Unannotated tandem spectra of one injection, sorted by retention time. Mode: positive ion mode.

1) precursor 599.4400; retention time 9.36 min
strong (>30%): 411.362 412.362
medium (5-30%): 195.101 261.105 267.231 295.190 317.169 365.135 413.371
weak (<5%): 109.101 125.095 135.117 163.079 167.103 255.230 269.241 277.176 278.180 296.190 297.267 337.104 562.483

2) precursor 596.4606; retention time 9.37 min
strong (>30%): 411.359
medium (5-30%): 157.100 195.101 277.175 295.188 296.190 395.251 412.362 593.434 594.430 594.511
weak (<5%): 96.086 109.101 111.046 111.084 112.088 121.098 125.095 133.098 140.079 145.101 149.096 159.115 177.088 183.111 187.148 213.166 251.127 255.226 257.174 259.174 276.200 286.299 367.274 569.303 593.505

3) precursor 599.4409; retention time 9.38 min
strong (>30%): 411.359 412.363
medium (5-30%): 105.068 139.074 161.021 183.104 197.134 245.226 261.110 265.155 267.231 268.232 269.243 276.742 281.240 295.187 296.199 297.234 297.278 325.266 365.138 366.137 411.412 413.372 599.441
weak (<5%): 125.057 125.102 149.135 157.105 186.154 193.047 240.134 247.163 293.142 355.284 356.217

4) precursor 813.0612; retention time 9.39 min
strong (>30%): 365.134 809.614 810.118 810.618
medium (5-30%): 115.110 117.089 173.151 175.133 231.193 233.175 283.260 284.268 366.137 367.144 370.267 371.244 429.284 430.279 475.373 482.710 487.327 499.378 543.378 796.616 801.106 809.075 810.252 811.117
weak (<5%): 311.211 364.961

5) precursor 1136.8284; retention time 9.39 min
strong (>30%): 309.277
medium (5-30%): 98.921 117.091 209.142 250.079 309.219 310.281 327.115 329.132 365.127 369.350 379.812 386.207 427.998 559.936 594.500 670.476 721.315 798.681 855.577 1134.839
weak (<5%): 111.088 161.127 223.096 285.230 325.854 402.182 415.119 451.193 481.208 526.365 643.427 648.487 669.565 693.523 1134.783

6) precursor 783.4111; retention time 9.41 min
strong (>30%): 337.104
medium (5-30%): 338.106 339.112 365.131 469.334
weak (<5%): 117.098 227.121 242.156 259.853 261.109 283.260 305.206 328.364 368.211 368.269 369.269 384.366 529.343 718.487 730.162 780.649 780.785 781.602

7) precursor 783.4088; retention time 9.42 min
strong (>30%): 337.102
medium (5-30%): 119.086 143.112 194.139 208.142 233.179 241.139 247.891 253.139 256.237 261.126 277.924 283.258 284.210 290.234 307.145 338.104 351.258 364.223 365.134 381.937 407.353 427.227 466.355 470.331 499.263 501.275 507.328 551.498 599.448 617.554 625.485 773.595 779.623 781.587 781.648

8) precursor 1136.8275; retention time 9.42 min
strong (>30%): 309.276
medium (5-30%): 310.276 311.281 337.101
weak (<5%): 147.119 172.892 437.201 585.429 605.460 1133.793 1134.803

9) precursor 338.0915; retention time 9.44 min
strong (>30%): 90.972 151.091 319.274 320.278 335.225 335.305

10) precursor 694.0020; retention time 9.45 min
strong (>30%): 115.110 139.146 141.114 151.110 189.174 212.177 231.194 241.140 255.230 261.114 269.715 287.200 289.181 295.258 298.282 315.210 355.278 359.771 365.143 379.171 381.265 398.323 414.292 431.297 439.282 624.500 661.526 685.017 685.513 686.007 688.003 690.043 690.630 691.550 692.285

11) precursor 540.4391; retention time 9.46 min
strong (>30%): 193.122 211.130
medium (5-30%): 95.048 98.066 101.056 105.070 107.084 113.060 127.075 129.053 151.110 171.112 175.110 181.129 182.899 194.120 195.134 205.101 212.134 239.201 249.151 250.252 251.243 301.219 352.019 365.146 464.489 493.401 494.477 504.476 510.543 515.338 521.386 522.484 523.424 523.493

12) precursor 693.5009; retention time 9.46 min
strong (>30%): 107.963 109.056 116.949 117.089 118.119 149.139 151.075 159.112 165.088 173.149 175.140 183.100 209.107 246.154 255.230 258.118 262.107 267.155 298.279 343.256 350.264 352.184 355.283 365.134 366.150 429.285 522.607 526.314 674.604 676.620 685.521 687.990 690.618 691.576

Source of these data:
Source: Homo sapiens
Mass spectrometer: maXis
Preparation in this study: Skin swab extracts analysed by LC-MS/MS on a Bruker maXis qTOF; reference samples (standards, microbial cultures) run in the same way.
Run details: material: skin swab
Dataset: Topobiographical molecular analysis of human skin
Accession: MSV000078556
